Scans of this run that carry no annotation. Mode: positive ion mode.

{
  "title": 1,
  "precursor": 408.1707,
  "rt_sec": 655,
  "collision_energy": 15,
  "peak_list": [[373.1392, 11], [326.3043, 10], [325.8447, 35], [310.1072, 14], [304.0160, 9], [286.0695, 17], [269.9042, 10], [268.0537, 11], [253.1132, 100], [225.1178, 26], [208.0929, 52], [197.0274, 9], [193.0988, 18], [190.0823, 14], [181.1047, 15], [180.1009, 60], [180.0957, 39], [172.0371, 10], [166.0811, 13], [165.9639, 13], [163.0729, 13], [152.1049, 13], [135.0768, 46], [121.0331, 12], [119.0840, 16], [93.0682, 11], [91.0520, 19], [81.0664, 10]]
}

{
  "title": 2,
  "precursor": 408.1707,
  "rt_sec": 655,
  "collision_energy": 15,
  "peak_list": [[404.7473, 12], [389.0760, 9], [311.1066, 9], [298.8814, 14], [286.0679, 15], [254.1153, 13], [253.1135, 59], [236.0910, 9], [235.0970, 13], [208.0925, 100], [207.1094, 12], [197.0614, 13], [190.0886, 10], [190.0811, 12], [181.1024, 18], [180.0985, 97], [177.0678, 9], [174.1264, 11], [163.0780, 11], [163.0685, 11], [152.1031, 12], [135.0784, 52], [105.0685, 9], [95.0839, 17], [93.0953, 18], [93.0683, 11], [91.0554, 10], [78.9845, 11]]
}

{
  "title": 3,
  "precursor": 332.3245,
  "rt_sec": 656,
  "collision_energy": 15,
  "peak_list": [[332.3247, 100], [282.0298, 1], [242.2709, 1], [241.2666, 14], [240.2641, 49], [185.9411, 1], [92.0564, 3], [91.0525, 20], [58.0639, 2]]
}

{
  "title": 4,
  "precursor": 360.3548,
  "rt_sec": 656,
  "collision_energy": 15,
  "peak_list": [[360.3560, 100], [341.1089, 2], [333.9127, 2], [332.2040, 2], [298.2298, 2], [297.0888, 2], [291.2924, 2], [270.3026, 4], [270.2955, 2], [269.7610, 2], [269.2981, 10], [269.2262, 2], [268.2937, 53], [259.9326, 4], [256.1181, 2], [206.0748, 3], [195.1105, 2], [188.1163, 2], [177.0882, 3], [164.1061, 2], [160.0416, 2], [157.0623, 2], [153.0687, 3], [151.0741, 2], [150.0870, 2], [138.0529, 2], [107.0849, 2], [91.0534, 16]]
}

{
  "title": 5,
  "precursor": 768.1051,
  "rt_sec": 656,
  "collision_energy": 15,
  "peak_list": [[768.1072, 17], [756.9983, 5], [717.7836, 5], [716.3126, 6], [701.5292, 17], [700.2623, 6], [682.2601, 18], [677.9220, 5], [667.2427, 5], [665.2562, 6], [664.2408, 8], [662.0760, 5], [619.2523, 6], [609.1552, 7], [545.2303, 5], [521.7673, 5], [428.0287, 13], [410.0172, 8], [341.0836, 6], [263.1113, 5], [262.1267, 16], [262.1205, 16], [261.1215, 100], [259.1065, 5], [159.0563, 12], [138.9444, 7], [136.0591, 39], [132.0451, 9]]
}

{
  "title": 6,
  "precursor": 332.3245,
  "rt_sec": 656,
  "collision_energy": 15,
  "peak_list": [[332.3249, 100], [241.2662, 10], [240.2641, 52], [92.0563, 2], [91.0525, 21], [58.0638, 2]]
}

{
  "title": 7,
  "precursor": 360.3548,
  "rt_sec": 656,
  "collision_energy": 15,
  "peak_list": [[360.3542, 100], [346.2369, 2], [345.1473, 2], [269.3003, 16], [268.2939, 28], [264.0876, 2], [240.1173, 2], [224.9345, 2], [224.0893, 4], [222.0699, 2], [205.0345, 1], [204.1154, 1], [203.0458, 2], [191.0703, 2], [181.0867, 3], [178.0921, 2], [169.0967, 1], [159.0799, 3], [153.0846, 3], [135.0788, 4], [133.0589, 2], [121.0975, 2], [119.0860, 2], [119.0814, 2], [107.0849, 2], [91.0531, 11], [65.0383, 2], [58.0641, 3]]
}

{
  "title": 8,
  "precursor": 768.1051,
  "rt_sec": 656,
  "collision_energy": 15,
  "peak_list": [[768.1102, 8], [752.3665, 13], [733.3419, 7], [716.3185, 9], [703.2552, 9], [700.2859, 7], [694.7553, 7], [682.2538, 12], [655.2670, 7], [637.2394, 10], [619.2252, 8], [548.2200, 10], [542.1873, 7], [527.7256, 10], [517.2047, 8], [507.9865, 10], [429.0017, 8], [428.0342, 8], [428.0264, 21], [366.2033, 9], [329.1335, 7], [313.1510, 14], [262.1237, 7], [261.1222, 100], [184.0968, 9], [159.0546, 8], [141.0626, 7], [136.0587, 18]]
}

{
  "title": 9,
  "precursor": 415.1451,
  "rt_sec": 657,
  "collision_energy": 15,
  "peak_list": [[356.9282, 65], [345.1327, 63], [335.1111, 75], [330.0917, 51], [321.0848, 100], [305.0832, 60], [303.8745, 60], [302.8882, 55], [286.8898, 67], [285.1192, 71], [279.1026, 58], [249.1203, 90], [248.0656, 67], [232.0938, 81], [208.0924, 52], [189.0869, 77], [187.0723, 73], [185.0926, 65], [176.1070, 52], [176.0677, 48], [162.0874, 55], [161.0955, 49], [155.0817, 47], [154.0840, 62], [145.0634, 65], [131.0867, 69], [119.0837, 77], [105.0672, 60]]
}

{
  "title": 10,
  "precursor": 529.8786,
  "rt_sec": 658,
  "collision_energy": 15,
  "peak_list": [[509.8255, 52], [488.6827, 56], [473.2037, 66], [457.2274, 48], [441.1738, 60], [430.8913, 65], [425.2148, 73], [370.3198, 55], [354.1411, 81], [332.2036, 83], [316.1331, 71], [311.1852, 47], [301.7176, 94], [300.1443, 60], [286.0944, 75], [284.9053, 82], [271.1247, 50], [248.2267, 54], [239.1008, 55], [211.1299, 65], [210.0777, 69], [196.7977, 71], [182.0708, 50], [155.0836, 52], [152.1941, 100], [133.8896, 70], [84.0696, 88], [72.1057, 64]]
}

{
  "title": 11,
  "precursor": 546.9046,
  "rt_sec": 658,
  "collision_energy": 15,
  "peak_list": [[529.8765, 55], [515.2297, 39], [484.1781, 100], [474.1777, 48], [453.9212, 46], [437.4942, 49], [423.1816, 33], [401.3525, 45], [378.1578, 41], [369.7385, 41], [333.1356, 34], [313.1319, 42], [308.2250, 39], [305.1447, 33], [271.8986, 41], [271.2357, 37], [270.1171, 34], [252.0231, 40], [244.0939, 31], [237.7570, 31], [226.1848, 36], [206.0760, 39], [186.0794, 31], [180.0632, 45], [169.0980, 31], [166.0583, 31], [121.0590, 35], [84.8878, 32]]
}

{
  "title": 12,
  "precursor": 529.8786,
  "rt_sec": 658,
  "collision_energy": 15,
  "peak_list": [[516.2202, 49], [488.7081, 98], [479.1320, 48], [462.1643, 58], [459.2028, 100], [448.7389, 48], [443.8635, 52], [443.1739, 76], [443.0367, 52], [423.0867, 46], [417.6518, 57], [412.1504, 51], [407.1685, 42], [360.1551, 44], [359.1390, 65], [338.1733, 48], [316.1339, 45], [287.1376, 73], [287.1289, 82], [269.1117, 82], [248.7285, 64], [243.1080, 42], [187.0364, 44], [175.0530, 48], [145.0999, 46], [120.0436, 51], [97.0619, 61], [68.0545, 79]]
}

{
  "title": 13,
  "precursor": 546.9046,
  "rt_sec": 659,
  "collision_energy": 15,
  "peak_list": [[515.2126, 26], [488.2000, 28], [485.1843, 23], [484.1839, 28], [480.1792, 20], [438.5121, 23], [438.2771, 21], [434.6674, 21], [431.6654, 33], [428.1419, 20], [418.6636, 35], [396.6561, 19], [389.8171, 30], [366.0986, 27], [361.1304, 23], [336.1301, 22], [315.1259, 30], [314.0276, 28], [305.1401, 25], [288.1131, 100], [287.2896, 20], [253.8974, 23], [240.0873, 22], [229.1160, 23], [206.0748, 21], [147.0742, 22], [112.0666, 20], [84.0765, 22]]
}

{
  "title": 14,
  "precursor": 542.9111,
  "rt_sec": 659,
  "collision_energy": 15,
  "peak_list": [[540.6758, 51], [534.3381, 36], [494.2058, 37], [483.1365, 65], [471.2749, 39], [468.6837, 58], [463.6648, 68], [458.4706, 65], [452.1410, 49], [438.1071, 40], [425.1415, 69], [283.1235, 34], [282.8540, 42], [280.9460, 35], [276.0366, 43], [245.0938, 57], [236.8614, 34], [234.1413, 44], [222.9673, 39], [217.7794, 40], [212.8805, 40], [210.0980, 42], [210.0818, 35], [186.8654, 100], [186.0668, 39], [138.1537, 43], [126.8686, 51], [95.9159, 37]]
}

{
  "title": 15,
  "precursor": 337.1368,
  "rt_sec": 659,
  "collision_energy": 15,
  "peak_list": [[332.3258, 7], [293.1050, 3], [279.8784, 4], [278.0346, 5], [252.9803, 4], [235.1026, 3], [234.0598, 4], [211.0453, 3], [206.1219, 3], [197.0287, 6], [189.0871, 5], [186.0558, 3], [184.0846, 4], [182.0778, 36], [170.0930, 3], [159.1854, 5], [156.1328, 3], [156.0870, 4], [155.0884, 8], [154.0841, 100], [149.1166, 4], [148.9885, 3], [139.0373, 4], [138.0515, 3], [136.0716, 4], [124.0809, 3], [121.9431, 4], [93.0683, 3]]
}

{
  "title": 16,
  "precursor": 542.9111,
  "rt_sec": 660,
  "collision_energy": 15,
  "peak_list": [[529.8746, 61], [518.4725, 65], [443.8220, 48], [437.2484, 44], [427.8601, 64], [418.1523, 86], [410.5003, 100], [408.1656, 45], [386.8174, 59], [373.1297, 69], [359.1360, 90], [359.1213, 44], [354.1520, 50], [353.3036, 43], [329.0186, 58], [274.9538, 52], [262.1130, 59], [231.1088, 82], [224.2779, 70], [219.0973, 44], [212.8927, 89], [209.0283, 70], [201.1083, 44], [162.8190, 68], [156.0456, 67], [149.0926, 68], [146.0684, 68], [91.0547, 47]]
}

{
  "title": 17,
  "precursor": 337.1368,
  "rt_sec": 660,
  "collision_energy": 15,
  "peak_list": [[306.1390, 5], [290.2124, 5], [276.8925, 6], [260.9408, 4], [260.0474, 5], [254.0492, 6], [244.9165, 6], [234.1044, 4], [233.0923, 3], [222.8719, 3], [218.8459, 4], [198.9129, 3], [182.0776, 35], [175.0399, 4], [162.0835, 3], [159.1583, 5], [155.0855, 5], [154.0832, 100], [143.0124, 5], [137.0589, 9], [136.0725, 5], [131.0868, 3], [126.0890, 11], [126.0546, 4], [119.0846, 6], [79.0539, 7], [78.9862, 7], [69.0692, 4]]
}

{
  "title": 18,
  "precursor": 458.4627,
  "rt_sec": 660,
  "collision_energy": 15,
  "peak_list": [[458.4630, 100], [440.1633, 17], [429.3186, 16], [426.0760, 22], [392.0476, 22], [376.9167, 14], [367.4087, 29], [366.4016, 94], [348.1740, 18], [342.9858, 27], [319.1078, 16], [293.0866, 15], [264.9088, 14], [261.1183, 15], [259.1046, 20], [257.9755, 14], [251.1361, 16], [237.1027, 22], [212.2314, 26], [192.1256, 22], [189.8409, 13], [189.0862, 18], [162.9700, 16], [150.0901, 14], [150.0361, 16], [138.0912, 12], [70.8918, 16], [63.9831, 13]]
}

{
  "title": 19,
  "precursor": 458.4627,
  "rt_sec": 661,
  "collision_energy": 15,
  "peak_list": [[458.4618, 100], [448.1311, 12], [441.0451, 14], [417.6581, 8], [409.1440, 9], [390.1588, 8], [380.8641, 10], [370.3179, 9], [367.4119, 10], [366.4014, 56], [355.8216, 14], [337.9305, 9], [307.1254, 8], [302.8883, 8], [289.0986, 7], [279.1287, 20], [257.9946, 8], [249.0575, 10], [240.1890, 11], [227.8928, 9], [224.1092, 14], [217.0825, 9], [212.2321, 23], [193.0035, 9], [186.0825, 10], [151.0381, 8], [133.0271, 12], [132.0099, 12]]
}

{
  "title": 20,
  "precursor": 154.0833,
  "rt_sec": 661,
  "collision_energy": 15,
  "peak_list": [[124.0950, 78], [119.8502, 43], [115.8359, 57], [110.0669, 31], [106.8945, 61], [88.9996, 45], [77.9104, 100], [77.0754, 43], [77.0377, 55], [75.9379, 71], [70.9470, 92], [65.0056, 37], [57.9905, 31], [55.0649, 62], [51.8989, 49]]
}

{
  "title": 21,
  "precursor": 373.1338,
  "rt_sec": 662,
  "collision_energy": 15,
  "peak_list": [[368.7628, 45], [341.3764, 40], [331.8491, 44], [318.1578, 62], [315.1181, 66], [306.2056, 53], [304.0232, 52], [296.1289, 66], [269.1126, 43], [245.1328, 42], [235.9524, 82], [234.0699, 64], [224.1095, 56], [213.0542, 57], [213.0160, 100], [207.1272, 36], [192.0946, 61], [147.0791, 41], [136.0750, 36], [135.8644, 72], [129.0305, 41], [129.0163, 46], [101.8736, 50], [94.0657, 53], [71.0447, 42], [70.0626, 37], [55.0405, 55], [53.9276, 38]]
}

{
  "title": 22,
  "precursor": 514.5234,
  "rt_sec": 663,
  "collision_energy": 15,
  "peak_list": [[514.5255, 100], [506.0762, 11], [463.1609, 6], [451.1764, 7], [445.7606, 6], [429.7236, 6], [423.4716, 9], [423.4603, 11], [423.1188, 10], [422.4631, 47], [394.3100, 8], [386.2284, 6], [348.7451, 8], [348.0844, 6], [342.1127, 7], [270.3062, 6], [268.1730, 8], [257.1125, 6], [253.0556, 9], [245.2046, 7], [241.2654, 6], [240.2635, 25], [205.0956, 6], [200.8161, 6], [195.7991, 6], [182.9609, 7], [140.8715, 7], [62.0243, 7]]
}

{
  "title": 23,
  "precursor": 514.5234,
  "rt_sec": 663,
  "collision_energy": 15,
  "peak_list": [[514.5223, 100], [501.5496, 6], [495.9624, 6], [488.1754, 5], [475.1931, 4], [464.4726, 6], [457.6769, 5], [451.6747, 4], [435.4173, 5], [423.4745, 15], [423.4614, 8], [422.4667, 17], [422.4584, 17], [422.2646, 6], [393.1043, 5], [378.1512, 6], [367.3699, 12], [355.1412, 4], [331.8252, 5], [331.1154, 5], [328.1234, 5], [314.1808, 5], [306.1508, 5], [261.2225, 8], [240.2630, 6], [180.0876, 4], [178.1301, 4], [91.0530, 8]]
}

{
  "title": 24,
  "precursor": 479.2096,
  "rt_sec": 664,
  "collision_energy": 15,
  "peak_list": [[471.2382, 17], [461.3060, 21], [444.1667, 27], [427.1468, 20], [393.1980, 17], [386.0789, 20], [362.1266, 36], [336.8638, 20], [319.0880, 17], [307.1233, 56], [290.0946, 22], [286.1176, 64], [279.1281, 39], [276.0728, 27], [262.0139, 21], [251.1291, 19], [244.0934, 21], [235.1105, 16], [234.1118, 24], [234.1035, 35], [217.0842, 33], [206.1156, 16], [190.0941, 19], [189.0873, 100], [149.0613, 19], [145.0979, 28], [107.0468, 16], [54.9709, 21]]
}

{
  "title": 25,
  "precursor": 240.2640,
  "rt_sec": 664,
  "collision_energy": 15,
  "peak_list": [[240.2662, 100], [223.0897, 7], [211.0365, 9], [209.1249, 18], [195.1787, 11], [190.0296, 8], [173.0963, 10], [172.0717, 12], [169.0087, 12], [167.0573, 7], [166.1208, 32], [162.9787, 15], [160.0497, 11], [154.0374, 16], [152.0798, 9], [147.0767, 11], [138.0882, 7], [137.0945, 15], [128.0465, 12], [110.0679, 20], [109.8463, 22], [98.9728, 8]]
}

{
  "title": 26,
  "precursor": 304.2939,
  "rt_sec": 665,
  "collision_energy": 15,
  "peak_list": [[304.2947, 100], [277.8988, 2], [272.7854, 2], [271.0167, 2], [250.8966, 3], [235.1104, 2], [213.2389, 11], [212.2332, 65], [204.0110, 2], [199.0340, 2], [182.1385, 4], [179.0325, 3], [176.9506, 2], [173.0573, 4], [164.1044, 2], [162.1587, 2], [153.0969, 2], [144.0677, 2], [139.0749, 2], [137.1126, 2], [118.0623, 2], [103.1072, 2], [99.8587, 2], [92.0555, 3], [91.0531, 30], [83.0468, 3], [64.8892, 2], [62.9899, 2]]
}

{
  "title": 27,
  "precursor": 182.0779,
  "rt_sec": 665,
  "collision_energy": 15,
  "peak_list": [[180.0722, 49], [163.0724, 52], [154.0820, 100], [139.0492, 44], [137.0585, 36], [118.0029, 20], [117.0652, 25], [112.0843, 38], [94.0628, 17], [67.0415, 18]]
}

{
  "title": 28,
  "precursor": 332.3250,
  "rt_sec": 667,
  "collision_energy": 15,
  "peak_list": [[332.3244, 100], [241.2670, 10], [240.2640, 59], [92.0564, 3], [91.0529, 22]]
}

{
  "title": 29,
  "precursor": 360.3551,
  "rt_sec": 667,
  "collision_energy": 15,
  "peak_list": [[360.3557, 100], [355.6864, 3], [346.2151, 2], [287.0567, 2], [269.3013, 3], [269.2960, 3], [268.2939, 51], [256.1392, 2], [215.1128, 2], [197.0970, 2], [195.0880, 2], [195.0789, 2], [186.9815, 2], [180.0997, 2], [178.0816, 3], [175.1151, 3], [174.0172, 2], [163.0724, 2], [157.0830, 2], [135.0774, 4], [129.0638, 2], [123.9669, 2], [107.0831, 2], [97.0365, 2], [95.0835, 2], [91.0534, 16], [79.0487, 2], [65.0390, 2]]
}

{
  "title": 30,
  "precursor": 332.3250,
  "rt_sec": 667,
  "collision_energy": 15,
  "peak_list": [[332.3250, 100], [241.2677, 6], [240.2639, 59], [91.0527, 18]]
}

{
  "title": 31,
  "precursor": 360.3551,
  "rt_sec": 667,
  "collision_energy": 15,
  "peak_list": [[360.3562, 100], [349.1159, 2], [320.3757, 2], [302.3712, 2], [283.0957, 3], [269.2946, 10], [268.2941, 36], [260.1266, 2], [260.1027, 2], [230.0856, 1], [227.7741, 3], [205.0896, 2], [201.9153, 2], [199.0559, 2], [177.0932, 6], [176.1150, 2], [162.0651, 4], [153.0883, 2], [143.0805, 1], [135.0802, 2], [131.0846, 2], [118.9031, 2], [109.0722, 3], [106.9783, 3], [95.0732, 1], [92.0540, 2], [91.0539, 10], [91.0511, 3]]
}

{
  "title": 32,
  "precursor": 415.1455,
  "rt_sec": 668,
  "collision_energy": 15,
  "peak_list": [[389.0349, 62], [372.1030, 37], [349.1772, 40], [292.0549, 29], [279.1271, 35], [277.0974, 37], [275.7012, 51], [263.0880, 26], [242.0407, 36], [233.1510, 29], [232.0948, 39], [221.1023, 30], [218.0775, 27], [206.0392, 28], [204.0979, 100], [201.1502, 33], [189.0887, 30], [188.1040, 34], [176.1000, 28], [176.0700, 60], [173.1244, 28], [162.8156, 31], [161.0945, 27], [148.0735, 29], [147.0804, 36], [131.0835, 40], [94.1227, 33], [69.0316, 40]]
}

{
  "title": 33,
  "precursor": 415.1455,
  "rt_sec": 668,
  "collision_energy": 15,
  "peak_list": [[415.1403, 48], [400.9871, 53], [381.4621, 72], [381.1428, 49], [339.0903, 71], [329.0289, 58], [296.9117, 62], [296.9046, 56], [277.1139, 53], [268.0555, 64], [260.0871, 100], [250.0479, 47], [249.1176, 58], [242.0423, 56], [233.1015, 62], [232.0888, 86], [221.0947, 53], [204.0613, 47], [200.0778, 53], [194.8788, 53], [189.0904, 73], [171.0782, 47], [161.0952, 59], [159.0768, 48], [159.0638, 51], [145.0611, 45], [142.0865, 40], [122.0589, 51]]
}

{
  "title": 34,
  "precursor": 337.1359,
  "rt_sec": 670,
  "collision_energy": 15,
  "peak_list": [[307.0753, 7], [287.7039, 5], [275.9068, 6], [266.9624, 6], [262.1273, 7], [238.0537, 8], [229.0127, 6], [210.0512, 5], [205.0513, 6], [189.9020, 6], [188.0922, 6], [183.0787, 7], [182.0777, 18], [168.9451, 7], [166.9618, 6], [166.9259, 5], [162.0888, 7], [154.1178, 5], [154.0834, 100], [154.0517, 8], [137.0579, 8], [128.0673, 5], [126.0913, 13], [111.8937, 11], [109.0632, 5], [83.0849, 6], [78.9829, 7], [65.0661, 5]]
}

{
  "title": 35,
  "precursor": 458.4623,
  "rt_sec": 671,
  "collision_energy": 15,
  "peak_list": [[458.4680, 100], [444.4786, 9], [435.8743, 11], [404.3244, 10], [399.0450, 8], [366.4037, 59], [366.3908, 12], [333.6756, 8], [307.1253, 11], [306.1378, 11], [274.9049, 7], [272.0513, 8], [262.1028, 7], [234.1094, 7], [217.0797, 9], [213.2419, 9], [213.2369, 8], [212.2343, 21], [212.1016, 8], [206.1125, 9], [176.9291, 8], [174.0321, 25], [163.8011, 9], [162.0552, 8], [96.0719, 12], [81.0654, 8], [79.8741, 12], [50.9109, 12]]
}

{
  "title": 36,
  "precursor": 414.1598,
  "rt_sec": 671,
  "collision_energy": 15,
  "peak_list": [[397.1316, 46], [362.1004, 48], [326.9603, 46], [296.9144, 39], [295.1207, 47], [280.0900, 35], [278.0916, 37], [269.1195, 63], [268.0588, 44], [266.0840, 36], [250.1230, 38], [240.0290, 35], [236.2161, 41], [232.0937, 100], [214.1189, 42], [204.0979, 44], [195.0483, 36], [190.0819, 42], [174.0901, 39], [173.0993, 35], [172.0701, 59], [155.0154, 53], [143.0853, 99], [136.0636, 55], [121.0680, 44], [120.0804, 53], [91.0547, 45], [80.0469, 39]]
}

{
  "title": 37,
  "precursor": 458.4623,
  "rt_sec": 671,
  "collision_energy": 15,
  "peak_list": [[458.4630, 100], [445.1094, 11], [430.1933, 10], [404.1442, 11], [367.4074, 17], [367.0957, 11], [366.4008, 88], [342.8522, 12], [334.3264, 14], [313.2209, 11], [307.1224, 38], [307.0710, 11], [305.1174, 10], [300.1066, 10], [255.0473, 10], [249.0835, 19], [226.1165, 11], [215.0486, 11], [213.2361, 20], [212.2341, 43], [204.0589, 13], [203.9717, 10], [193.1548, 15], [164.0759, 15], [157.1048, 12], [156.0793, 15], [141.0999, 10], [55.0513, 11]]
}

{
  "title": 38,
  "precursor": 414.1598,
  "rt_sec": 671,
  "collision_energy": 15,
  "peak_list": [[407.1519, 17], [371.4512, 18], [337.0815, 16], [336.1510, 19], [296.9103, 22], [291.0809, 16], [280.1090, 27], [258.0997, 20], [258.0765, 17], [255.8979, 17], [254.1784, 19], [250.1414, 23], [249.1202, 32], [242.0411, 23], [233.0958, 34], [233.0784, 25], [232.1121, 18], [232.0910, 100], [216.1336, 17], [212.8909, 19], [212.1334, 16], [205.1177, 19], [204.0985, 94], [197.0309, 18], [194.8763, 30], [186.0862, 18], [150.0537, 24], [110.0597, 18]]
}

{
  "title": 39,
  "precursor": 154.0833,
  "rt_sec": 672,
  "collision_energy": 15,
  "peak_list": [[154.0868, 59], [154.0821, 100], [116.1423, 24], [98.0673, 45]]
}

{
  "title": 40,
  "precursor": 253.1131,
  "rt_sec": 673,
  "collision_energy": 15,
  "peak_list": [[240.1558, 82], [240.0880, 36], [236.2801, 42], [227.8967, 100], [227.0753, 47], [214.0827, 38], [212.0881, 36], [210.8227, 39], [208.0939, 46], [208.0778, 40], [197.9304, 35], [188.0990, 51], [180.0989, 99], [176.1187, 36], [163.0767, 38], [156.9591, 35], [154.0620, 38], [152.9771, 100], [152.1019, 40], [147.0773, 82], [137.0939, 58], [135.0791, 49], [118.8854, 49], [110.0583, 46], [107.0479, 38], [105.0675, 61], [78.9828, 36], [76.9685, 65]]
}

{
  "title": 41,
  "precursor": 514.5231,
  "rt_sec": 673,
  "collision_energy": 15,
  "peak_list": [[514.5209, 100], [511.3479, 6], [505.5926, 10], [503.2838, 11], [480.1765, 8], [469.9149, 16], [459.2615, 12], [450.6634, 7], [423.6678, 6], [423.4672, 37], [422.4643, 32], [409.4507, 7], [403.6656, 10], [390.7165, 6], [381.9077, 10], [361.1279, 8], [340.1437, 11], [316.1070, 6], [288.0999, 7], [269.7183, 11], [241.2620, 7], [240.2632, 19], [239.0305, 5], [190.1400, 6], [187.0739, 6], [180.0752, 6], [125.8434, 7], [92.8642, 8]]
}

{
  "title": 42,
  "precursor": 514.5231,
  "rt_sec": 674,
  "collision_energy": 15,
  "peak_list": [[514.5291, 91], [514.5193, 100], [503.8542, 13], [478.6921, 16], [464.1357, 13], [462.6615, 24], [458.6763, 15], [457.8158, 13], [455.1559, 15], [448.6794, 13], [443.1467, 20], [438.1400, 18], [434.1824, 16], [431.1701, 24], [423.4646, 39], [422.4652, 29], [396.9305, 12], [386.1330, 12], [384.1557, 14], [361.1348, 15], [347.1554, 17], [346.1740, 29], [328.1979, 14], [309.1377, 12], [299.9432, 12], [272.1252, 17], [240.2653, 87], [118.9941, 16]]
}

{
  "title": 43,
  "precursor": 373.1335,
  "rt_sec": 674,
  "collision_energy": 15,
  "peak_list": [[336.3805, 40], [280.9984, 58], [279.7443, 50], [262.0827, 35], [248.8669, 68], [243.0927, 61], [239.1035, 74], [238.1031, 35], [223.1071, 39], [215.0993, 44], [213.1691, 35], [204.2061, 41], [201.1288, 40], [198.9156, 39], [197.1146, 48], [184.1446, 44], [178.0685, 65], [172.1546, 57], [161.0966, 100], [154.1563, 36], [152.9034, 36], [150.0988, 46], [142.0601, 64], [113.1424, 44], [110.0957, 52], [93.8739, 43], [84.0793, 66], [52.9116, 37]]
}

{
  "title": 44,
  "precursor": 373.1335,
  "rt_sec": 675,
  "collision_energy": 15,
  "peak_list": [[370.1791, 54], [323.1259, 45], [313.0869, 26], [312.7042, 26], [301.8924, 28], [297.0218, 49], [296.9072, 23], [291.7466, 27], [280.9899, 35], [278.2418, 36], [257.0565, 46], [256.9234, 27], [239.2356, 31], [239.0103, 31], [225.0953, 43], [207.9488, 32], [206.0474, 64], [198.9141, 23], [185.7838, 37], [182.1124, 71], [165.1442, 24], [150.1218, 34], [134.0917, 36], [133.0654, 100], [127.0743, 39], [121.0639, 28], [119.0853, 38], [91.0547, 31]]
}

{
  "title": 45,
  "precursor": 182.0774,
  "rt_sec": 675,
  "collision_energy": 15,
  "peak_list": [[166.9636, 74], [165.0712, 36], [154.0815, 70], [153.0644, 62], [149.0205, 45], [142.0737, 47], [137.0961, 38], [106.0636, 32], [102.1033, 100], [93.1168, 34], [83.0846, 62]]
}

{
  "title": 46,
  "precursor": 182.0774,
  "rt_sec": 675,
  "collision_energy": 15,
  "peak_list": [[170.0817, 42], [155.0886, 39], [154.0840, 31], [154.0753, 19], [126.0526, 24], [124.9753, 42], [121.1022, 50], [118.0364, 23], [117.0682, 24], [113.0035, 35], [106.0653, 29], [94.0392, 24], [73.8761, 100]]
}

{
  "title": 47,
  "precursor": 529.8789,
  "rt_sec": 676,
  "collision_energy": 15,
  "peak_list": [[515.2130, 30], [506.1994, 35], [500.2115, 30], [484.8785, 100], [468.1714, 37], [446.3442, 30], [440.1736, 35], [438.1455, 30], [431.0323, 37], [417.1533, 52], [388.4403, 44], [366.3853, 29], [319.8173, 36], [312.0668, 33], [307.1183, 39], [304.1493, 29], [288.1165, 37], [270.0467, 32], [224.0594, 42], [178.0805, 29], [175.9070, 51], [175.0717, 35], [154.1210, 46], [148.1116, 30], [145.8823, 31], [109.0597, 47], [104.0003, 49], [87.9809, 52]]
}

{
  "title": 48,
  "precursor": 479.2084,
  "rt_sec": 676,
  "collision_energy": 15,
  "peak_list": [[426.1682, 24], [410.1235, 39], [351.1330, 26], [330.0618, 25], [324.1544, 25], [322.0615, 25], [312.0878, 31], [309.1306, 58], [308.1096, 26], [307.1423, 32], [307.1218, 90], [291.0975, 26], [279.1378, 35], [279.1276, 72], [262.1032, 29], [251.1335, 48], [238.2396, 25], [234.1056, 42], [218.0825, 55], [217.0816, 100], [216.0997, 58], [209.0906, 38], [206.1107, 43], [202.0782, 37], [190.0911, 30], [189.0899, 46], [145.0986, 27], [124.0727, 25]]
}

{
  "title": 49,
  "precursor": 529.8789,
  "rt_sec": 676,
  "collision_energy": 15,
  "peak_list": [[506.6717, 98], [497.2008, 48], [478.6732, 42], [477.2014, 91], [463.1411, 55], [457.1544, 64], [456.1840, 55], [450.6672, 60], [449.6637, 64], [445.1766, 55], [418.1559, 61], [393.0211, 54], [378.1553, 78], [361.1337, 53], [360.1542, 43], [359.1935, 44], [333.1419, 64], [332.1169, 74], [314.1444, 100], [305.1476, 41], [288.1129, 68], [273.1272, 61], [264.0991, 61], [243.0951, 42], [232.0929, 43], [198.0178, 66], [173.8146, 54], [162.0542, 77]]
}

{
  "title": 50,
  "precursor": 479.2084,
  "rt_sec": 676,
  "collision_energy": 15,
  "peak_list": [[444.3103, 31], [432.1765, 29], [429.1476, 29], [427.1363, 38], [415.6580, 33], [415.1367, 25], [409.8871, 29], [409.6551, 26], [350.7725, 30], [347.1075, 27], [341.2564, 25], [337.1214, 27], [307.1261, 100], [307.1177, 57], [300.1151, 25], [267.0637, 25], [251.1339, 29], [234.1098, 65], [234.1053, 44], [233.1240, 27], [217.0861, 45], [216.1019, 34], [191.0668, 24], [189.0879, 95], [173.0964, 63], [166.0811, 31], [152.0646, 50], [129.0713, 25]]
}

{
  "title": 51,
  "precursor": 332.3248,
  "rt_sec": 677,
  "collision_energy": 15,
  "peak_list": [[332.3244, 100], [242.2656, 1], [241.2661, 9], [240.2643, 57], [198.2380, 1], [91.0531, 23], [52.9958, 2]]
}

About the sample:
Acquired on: Waters SYNAPT G2-S
